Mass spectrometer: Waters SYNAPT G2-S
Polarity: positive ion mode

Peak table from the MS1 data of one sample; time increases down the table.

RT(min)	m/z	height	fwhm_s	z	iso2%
4.86	196.1122	1.6e3	17	-	-
4.86	369.3829	9.4e2	21	-	-
4.86	430.3871	9.3e2	29	-	-
4.86	153.1385	6.5e2	17	-	-
4.94	528.2705	4.9e3	29	1	-
4.94	253.1160	3.6e3	24	-	-
4.94	296.2944	2.5e3	67	-	-
4.94	550.3288	1.5e3	34	-	-
4.94	503.1057	1.4e3	215	-	-
4.94	476.3064	1.2e3	59	-	-
4.94	547.3596	1.2e3	26	-	-
4.94	133.0648	9.6e2	21	-	-
4.94	102.0919	9.1e2	21	-	-
5.00	563.2627	6.9e3	21	-	-
5.00	152.0573	5.7e3	24	-	-
5.00	138.0420	3.5e3	34	-	-
5.00	159.1169	2.6e3	29	-	-
5.00	506.3589	2.4e3	29	-	-
5.00	252.1091	2.3e3	17	-	-
5.00	243.9439	1.8e3	33	-	-
5.00	552.3001	1.7e3	26	-	-
5.00	427.3898	1.3e3	54	-	-
5.00	357.0670	1.3e3	151	-	-
5.00	173.1322	1.3e3	46	-	-
5.00	195.1136	1.1e3	34	-	-
5.00	161.1335	1.1e3	34	-	-
5.00	602.3433	1.1e3	29	-	-
5.06	627.2905	4.3e3	26	1	-
5.06	336.0708	2.8e3	29	-	-
5.06	429.0869	2.3e3	176	-	-
5.06	149.0457	2.2e3	17	-	-
5.06	225.1238	1.8e3	33	-	-
5.06	645.3020	1.7e3	26	-	-
5.06	524.2969	1.7e3	26	-	-
5.06	343.2629	1.6e3	21	-	-
5.06	206.1176	1.5e3	38	-	-
5.06	342.0177	1.3e3	91	-	-
5.06	294.2052	1.3e3	26	-	-
5.06	808.5715	1.3e3	21	-	-
5.06	175.1473	1.2e3	33	-	-
5.06	207.0324	1.1e3	80	-	-
5.06	184.1699	1.1e3	67	-	-
5.06	147.1173	1.0e3	29	-	-
5.06	325.2121	9.9e2	45	-	-
5.06	135.1182	9.4e2	33	-	-
5.15	209.1534	7.2e3	29	1	-
5.15	315.1331	7.0e3	21	-	-
5.15	268.2631	5.8e3	63	1	-
5.15	297.1226	5.6e3	24	-	-
5.15	314.1493	5.4e3	24	-	-
5.15	353.2462	4.8e3	17	-	-
5.15	194.0674	4.4e3	29	-	-
5.15	806.5668	3.6e3	29	-	-
5.15	760.5795	3.4e3	29	1	-
5.15	310.2005	3.3e3	38	-	-
5.15	663.4512	3.3e3	72	1	-
5.15	287.1373	3.3e3	26	-	-
5.15	243.0871	3.1e3	16	-	-
5.15	786.5975	3.0e3	38	-	-
5.15	324.3254	2.8e3	67	-	-
5.15	371.2555	2.5e3	22	-	-
5.15	596.2984	2.4e3	34	1	-
5.15	631.3467	2.2e3	29	-	-
5.15	252.1699	2.0e3	29	-	-
5.15	297.2174	1.9e3	45	-	-
5.15	551.5014	1.8e3	33	-	-
5.15	574.3152	1.7e3	21	-	-
5.15	416.2996	1.5e3	34	-	-
5.15	226.1436	1.4e3	46	-	-
5.15	328.2121	1.3e3	33	-	-
5.15	371.3257	1.3e3	63	-	-
5.15	145.1014	1.3e3	50	-	-
5.15	406.2928	1.2e3	45	-	-
5.15	280.1909	9.9e2	42	-	-
5.15	214.2531	9.7e2	59	-	-
5.15	266.9983	8.8e2	55	-	-
5.15	345.2760	8.6e2	16	-	-
5.15	131.0860	8.5e2	38	-	-
5.15	277.1921	8.3e2	79	-	-
5.15	241.1946	8.1e2	24	-	-
5.21	265.1117	6.8e3	29	-	-
5.21	421.2698	4.6e3	34	1	-
5.21	759.5657	4.2e3	38	-	-
5.21	596.3534	3.7e3	22	-	-
5.21	544.2653	3.1e3	21	-	-
5.21	343.2952	2.8e3	67	-	-
5.21	836.2341	2.5e3	84	-	-
5.21	666.3833	2.4e3	26	-	-
5.21	429.3197	2.3e3	26	-	-
5.21	323.1963	2.0e3	87	-	-
5.21	189.1331	1.8e3	29	-	-
5.21	205.0638	1.8e3	22	-	-
5.21	445.2921	1.3e3	46	-	-
5.21	253.1934	1.2e3	26	-	-
5.21	203.1790	1.2e3	17	-	-
5.21	430.0885	1.2e3	71	-	-
5.21	119.0865	1.1e3	45	-	-
5.21	137.0713	1.1e3	46	-	-
5.21	687.3109	1.1e3	38	-	-
5.21	305.1858	1.0e3	46	-	-
5.21	399.3563	9.1e2	75	-	-
5.21	580.3034	9.1e2	50	-	-
5.21	212.2011	8.7e2	50	-	-
5.21	431.0856	8.3e2	75	-	-
5.29	560.3068	7.4e3	17	-	-
5.29	606.2968	7.1e3	21	-	-
5.29	287.2363	6.1e3	26	-	-
5.29	677.2433	6.1e3	17	-	-
5.29	796.5228	5.2e3	14	-	-
5.29	317.0626	5.0e3	22	-	-
5.29	688.3417	4.2e3	17	-	-
5.29	155.0106	4.2e3	29	-	-
5.29	441.2391	4.0e3	38	-	-
5.29	335.0730	3.8e3	22	-	-
5.29	363.2870	3.7e3	34	-	-
5.29	330.2270	3.4e3	29	-	-
5.29	393.1580	2.9e3	33	-	-
5.29	334.0849	2.8e3	33	-	-
5.29	276.1571	1.7e3	29	-	-
5.29	601.3330	1.4e3	33	-	-
5.29	829.6554	1.1e3	26	-	-
5.29	299.0521	8.8e2	26	-	-
5.35	637.2726	7.1e3	21	1	-
5.35	166.1340	6.9e3	24	-	-
5.35	221.0585	5.9e3	14	-	-
5.35	697.2121	4.7e3	21	-	-
5.35	582.2951	4.2e3	17	-	-
5.35	381.2506	3.6e3	12	-	-
5.35	664.3422	3.6e3	17	-	-
5.35	644.3751	3.5e3	21	1	-
5.35	266.2335	3.3e3	24	-	-
5.35	536.2374	3.2e3	21	-	-
5.35	322.2118	2.8e3	83	-	-
5.35	634.2512	2.1e3	21	-	-
5.35	406.3771	1.8e3	38	-	-
5.35	688.1984	1.6e3	43	-	-
5.35	139.1232	1.6e3	58	-	-
5.35	409.2783	1.0e3	16	-	-
5.35	265.1536	9.2e2	29	-	-
5.35	402.2832	8.5e2	46	-	-
5.43	835.2357	4.9e3	79	-	-
5.43	601.2753	3.7e3	16	-	-
5.43	551.3010	3.2e3	21	-	-
5.43	514.5327	3.1e3	251	-	-
5.43	327.2886	3.0e3	16	-	-
5.43	318.2272	2.9e3	12	-	-
5.43	326.3773	2.7e3	252	-	-
5.43	308.1850	2.2e3	96	-	-
5.43	305.2142	2.1e3	50	-	-
5.43	258.1698	2.0e3	34	-	-
5.43	569.3067	1.6e3	16	-	-
5.43	236.1646	1.6e3	24	-	-
5.43	642.3558	1.6e3	24	-	-
5.43	155.9743	1.5e3	16	-	-
5.43	359.2565	1.4e3	37	-	-
5.43	368.4241	1.2e3	125	-	-
5.43	464.2791	1.2e3	21	-	-
5.43	369.3823	1.0e3	63	-	-
5.43	305.1564	9.3e2	53	-	-
5.49	721.5036	5.7e3	91	-	-
5.49	616.3429	5.6e3	21	1	-
5.49	249.1342	3.2e3	92	-	-
5.49	633.3543	2.9e3	26	1	-
5.49	635.2562	2.8e3	21	-	-
5.49	458.4706	2.7e3	256	-	-
5.49	619.2831	2.3e3	21	-	-
5.49	135.0919	2.1e3	16	-	-
5.49	640.3416	2.0e3	21	-	-
5.49	657.2407	1.7e3	17	-	-
5.49	173.0924	1.7e3	43	-	-
5.49	181.1700	1.6e3	101	-	-
5.49	551.3142	1.1e3	34	-	-
5.49	273.1666	1.1e3	58	-	-
5.49	430.3893	1.1e3	46	-	-
5.49	294.2052	9.1e2	36	-	-
5.49	167.1546	9.0e2	46	-	-
5.49	111.0920	8.7e2	50	-	-
5.49	487.5059	8.6e2	50	-	-
5.49	307.2010	7.9e2	108	-	-
5.55	337.2728	7.2e3	21	-	-
5.55	579.2912	4.2e3	16	-	-
5.55	230.2476	4.1e3	108	-	-
5.55	561.2804	3.3e3	21	-	-
5.55	258.2787	2.8e3	108	-	-
5.55	374.2529	2.8e3	29	-	-
5.55	184.1807	1.0e3	72	-	-
5.55	402.3563	8.7e2	87	-	-
5.55	172.0581	7.7e2	16	-	-
5.55	133.0644	6.6e2	36	-	-
5.64	118.0867	3.9e3	92	-	-
5.64	649.2128	3.7e3	17	-	-
5.64	393.2389	2.0e3	41	-	-
5.64	209.1724	1.6e3	108	-	-
5.64	229.0646	1.6e3	21	-	-
5.64	327.1992	1.3e3	83	-	-
5.64	285.3337	1.3e3	113	-	-
5.64	182.1903	1.2e3	58	-	-
5.64	170.1652	1.2e3	104	-	-
5.64	198.1603	1.0e3	21	-	-
5.64	489.3160	9.1e2	37	-	-
5.64	161.1077	8.8e2	17	-	-
5.64	305.1824	8.5e2	36	-	-
5.64	152.1071	5.7e2	37	-	-
5.69	125.1077	5.1e3	21	-	-
5.69	120.0812	2.7e3	33	-	-
5.69	155.0818	2.6e3	29	-	-
5.69	304.1738	1.4e3	34	-	-
5.69	125.0713	1.3e3	79	-	-
5.69	346.3090	1.3e3	122	-	-
5.69	659.4029	1.1e3	21	-	-
5.69	271.2022	5.4e2	21	-	-
5.78	335.0667	7.0e3	20	-	-
5.78	295.0741	5.2e3	17	-	-
5.78	271.0740	5.0e3	20	-	-
5.78	225.0694	3.0e3	17	-	-
5.78	140.0168	1.5e3	17	-	-
5.78	253.0635	1.4e3	17	-	-
5.78	270.2173	1.1e3	25	-	-
5.78	149.0234	1.0e3	96	-	-
5.78	689.3298	6.5e2	41	-	-
5.78	256.9644	5.2e2	25	-	-
5.78	165.0673	5.0e2	25	-	-
5.84	166.0321	5.1e3	20	-	-
5.84	227.0484	1.7e3	17	-	-
5.84	306.3054	1.1e3	187	-	-
5.84	182.0275	1.1e3	17	-	-
5.84	516.2473	9.5e2	25	-	-
5.84	283.1212	8.8e2	36	-	-
5.84	103.9560	6.6e2	37	-	-
5.84	114.8935	6.2e2	29	-	-
5.84	426.3210	6.0e2	20	-	-
5.92	384.1671	1.3e3	20	-	-
5.92	779.1478	1.3e3	67	-	-
5.92	146.0275	1.2e3	16	-	-
5.92	422.1234	1.1e3	20	-	-
5.92	294.0101	6.8e2	16	-	-
5.92	140.0020	6.6e2	37	-	-
5.92	286.3098	6.5e2	29	-	-
5.92	331.2053	6.2e2	46	-	-
5.98	266.1385	3.6e3	17	-	-
5.98	309.2169	2.7e3	79	1	-
5.98	187.1087	2.2e3	20	-	-
5.98	626.3649	1.6e3	17	-	-
5.98	348.3247	1.5e3	122	-	-
5.98	176.1281	1.4e3	45	-	-
5.98	277.1045	1.3e3	62	-	-
5.98	112.8963	1.3e3	79	-	-
5.98	301.1185	8.1e2	25	-	-
5.98	109.0765	7.4e2	29	-	-
5.98	349.1833	6.4e2	46	-	-
6.04	200.1755	4.7e3	12	-	-
6.04	246.1237	4.0e3	20	-	-
6.04	751.2293	3.3e3	87	-	-
6.04	203.0481	2.5e3	25	-	-
6.04	412.2836	2.5e3	21	-	-
6.04	647.3375	1.9e3	20	-	-
6.04	217.1045	1.7e3	58	-	-
6.04	687.2044	1.5e3	74	-	-
6.04	430.2941	1.5e3	41	-	-
6.04	365.1563	1.5e3	113	-	-
6.04	224.1280	1.4e3	84	-	-
6.04	116.0709	1.3e3	70	-	-
6.04	382.1772	9.5e2	25	-	-
6.04	461.2534	9.1e2	41	-	-
6.04	554.2765	7.6e2	29	-	-
6.04	245.1542	6.2e2	20	-	-
6.04	476.3025	5.5e2	20	-	-
6.04	204.1146	5.2e2	33	-	-
6.12	552.2708	6.5e3	13	-	-
6.12	385.2731	5.9e3	21	-	-
6.12	592.2652	4.4e3	12	-	-
6.12	244.1539	4.3e3	25	-	-
6.12	231.0860	3.3e3	25	-	-
6.12	664.2655	2.2e3	17	1	-
6.12	129.0551	2.2e3	21	-	-
6.12	465.2372	2.0e3	21	-	-
6.12	180.1496	1.9e3	21	-	-
6.12	261.1298	1.5e3	67	-	-
6.12	127.1233	1.4e3	36	-	-
6.12	233.0774	9.5e2	58	-	-
6.12	781.1483	8.2e2	49	1	-
6.12	132.1023	6.7e2	33	-	-
6.12	285.1225	4.2e2	24	-	-
6.18	528.2718	5.7e3	17	-	-
6.18	564.2685	5.0e3	17	-	-
6.18	584.2363	4.9e3	17	-	-
6.18	568.2648	4.1e3	17	-	-
6.18	106.0503	3.7e3	17	-	-
6.18	441.2382	2.7e3	17	-	-
6.18	586.2452	1.9e3	22	-	-
6.18	346.0010	1.7e3	53	-	-
6.18	598.3349	1.6e3	25	-	-
6.18	780.1467	7.7e2	54	-	-
6.26	235.0136	5.2e3	20	-	-
6.26	677.2433	4.2e3	20	-	-
6.26	681.2373	4.1e3	17	-	-
6.26	287.2361	3.8e3	17	-	-
6.26	421.2702	3.1e3	22	-	-
6.26	697.2105	2.8e3	22	-	-
6.26	317.0628	2.6e3	17	-	-
6.26	363.2885	2.6e3	22	-	-
6.26	137.2984	2.1e3	17	-	-
6.26	219.0366	1.8e3	17	-	-
6.32	339.2888	6.7e3	25	-	-
6.32	581.3055	5.5e3	17	-	-
6.32	635.1342	4.3e3	17	-	-
6.32	498.2828	2.8e3	24	-	-
6.32	327.1407	2.7e3	20	-	-
6.32	581.1303	2.6e3	17	-	-
6.32	337.2738	2.5e3	21	-	-
6.32	637.2732	2.5e3	20	-	-
6.32	182.0672	2.2e3	17	-	-
6.32	135.0669	2.0e3	17	-	-
6.32	367.0545	1.8e3	20	-	-
6.32	705.1275	9.1e2	29	-	-
6.32	327.2882	8.8e2	20	-	-
6.32	620.0879	8.5e2	17	-	-
6.40	305.1600	6.8e3	16	1	-
6.40	313.0513	3.9e3	29	-	-
6.40	687.3172	2.1e3	33	-	-
6.40	731.3442	1.9e3	33	1	-
6.40	328.1749	1.9e3	29	-	-
6.40	346.9982	1.8e3	53	-	-
6.40	775.3701	1.1e3	46	-	-
6.46	611.2560	4.1e3	17	1	-
6.46	290.1951	3.1e3	21	-	-
6.46	595.2838	3.1e3	25	-	-
6.46	511.2132	2.9e3	41	-	-
6.46	555.2399	2.7e3	29	1	-
6.46	666.3871	2.1e3	12	-	-
6.46	622.3628	2.0e3	24	-	-
6.46	599.2617	2.0e3	29	-	-
6.46	578.3342	1.6e3	16	-	-
6.46	301.1184	1.3e3	16	-	-
6.46	798.4680	1.3e3	29	-	-
6.46	342.0186	4.2e2	33	-	-
6.52	423.1611	4.8e3	24	-	-
6.52	467.1868	4.2e3	24	-	-
6.52	149.0602	4.0e3	17	-	-
6.52	229.1548	3.3e3	29	-	-
6.52	456.3320	3.1e3	12	-	-
6.52	209.1533	2.6e3	25	-	-
6.52	398.1725	2.6e3	21	-	-
6.52	553.2907	1.6e3	16	-	-
6.52	429.2355	1.2e3	45	-	-
6.52	446.2584	1.0e3	24	-	-
6.52	782.5563	9.8e2	53	-	-
6.52	294.2055	7.7e2	29	-	-
6.60	241.9977	7.0e3	17	-	-
6.60	379.1355	6.8e3	17	-	-
6.60	185.0976	5.4e3	26	-	-
6.60	204.0330	5.2e3	17	-	-
6.60	210.0502	5.1e3	17	-	-
6.60	335.1096	4.8e3	17	-	-
6.60	264.0542	4.8e3	17	-	-
6.60	619.1595	3.2e3	38	-	-
6.60	354.1838	3.1e3	36	-	-
6.60	595.3477	3.0e3	17	1	-
6.60	639.1919	2.8e3	13	1	-
6.60	319.1354	2.1e3	17	-	-
6.60	807.5669	8.5e2	46	-	-
6.60	371.2263	7.5e2	62	-	-
6.66	558.2248	7.5e3	17	-	-
6.66	266.0744	7.3e3	12	-	-
6.66	574.1979	7.0e3	21	-	-
6.66	191.0848	6.3e3	17	-	-
6.66	104.1074	4.3e3	17	-	-
6.66	542.2519	2.2e3	21	-	-
6.66	280.1174	1.8e3	33	-	-
6.66	321.1367	1.7e3	41	-	-
6.66	458.3461	1.6e3	17	-	-
6.66	126.0228	1.5e3	21	-	-
6.66	365.1282	1.4e3	36	-	-
6.66	525.3725	1.0e3	46	-	-
6.66	138.0920	4.0e2	34	-	-
6.74	142.0652	6.9e3	17	-	-
6.74	265.0344	6.0e3	13	-	-
6.74	130.0655	4.3e3	13	-	-
6.74	117.0575	3.8e3	17	-	-
6.74	210.1236	3.6e3	17	-	-
6.74	249.0603	3.5e3	13	-	-
6.74	115.0547	3.5e3	13	-	-
6.74	243.0443	3.3e3	13	-	-
6.74	333.0662	3.2e3	24	-	-
6.74	409.1821	1.6e3	120	-	-
6.74	145.0753	1.0e3	17	-	-
6.80	112.1125	2.4e3	29	-	-
6.80	102.0553	1.7e3	33	-	-
6.80	321.1301	1.4e3	50	-	-
6.80	355.1857	9.2e2	41	-	-
6.80	186.1034	8.5e2	22	-	-
6.80	164.1281	7.0e2	41	-	-
6.80	487.5074	6.1e2	29	-	-
6.80	608.3870	6.1e2	38	-	-
6.88	203.1752	2.6e3	21	-	-
6.88	357.2109	1.1e3	21	-	-
6.88	188.1283	7.9e2	21	-	-
6.88	399.2499	7.4e2	54	-	-
6.88	133.1047	5.5e2	38	-	-
6.95	360.0770	7.6e3	17	-	-
